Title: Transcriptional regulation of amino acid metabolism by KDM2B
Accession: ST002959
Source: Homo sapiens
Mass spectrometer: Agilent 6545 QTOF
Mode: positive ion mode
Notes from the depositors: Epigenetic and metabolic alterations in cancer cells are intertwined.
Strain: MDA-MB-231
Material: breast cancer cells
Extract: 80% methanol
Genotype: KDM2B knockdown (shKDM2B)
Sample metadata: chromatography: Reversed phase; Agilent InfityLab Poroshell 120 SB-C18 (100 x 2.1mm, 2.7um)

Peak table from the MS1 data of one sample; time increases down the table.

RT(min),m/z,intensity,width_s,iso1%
11.51,968.0318,1.5e5,4,-
11.52,383.1796,3.2e5,7,18
11.52,400.2067,2.5e5,6,20
11.52,769.5132,2.3e5,4,-
11.52,221.1166,1.6e5,5,-
11.53,769.1498,3.4e5,9,-
11.53,288.2159,2.4e5,3,-
11.53,714.7259,2.1e5,6,-
11.53,940.0714,1.5e5,10,-
11.54,155.1064,1.2e6,7,11
11.54,165.0908,3.3e5,6,-
11.57,185.1530,1.7e5,4,-
11.57,939.9581,1.4e5,9,-
11.59,779.6094,1.5e5,5,-
11.60,183.1486,7.8e5,6,11
11.60,231.1581,4.1e5,5,-
11.60,276.2165,1.7e5,3,-
11.61,153.1271,1.7e5,8,-
11.63,846.0657,2.0e5,8,-
11.64,845.8620,1.4e5,5,-
11.65,504.3192,1.6e5,6,22
11.66,846.2648,2.1e5,11,-
11.66,131.0101,1.7e5,33,-
11.67,211.1797,1.9e5,3,-
11.67,355.2011,1.7e5,4,39
11.69,127.0387,1.6e5,13,-
11.69,185.1644,1.6e5,6,-
11.70,217.1427,4.4e5,5,-
11.70,203.1272,3.7e5,5,-
11.70,845.9619,1.9e5,5,-
11.70,248.1849,1.8e5,7,-
11.71,788.1956,3.3e5,4,95
11.71,787.9445,3.0e5,4,128
11.71,158.1535,2.6e5,4,-
11.71,220.1538,2.0e5,6,-
11.71,127.1116,1.5e5,8,-
11.71,153.0907,1.5e5,4,-
11.72,992.3030,1.5e5,4,-
11.73,177.0904,2.9e5,6,-
11.73,408.2580,1.8e5,8,22
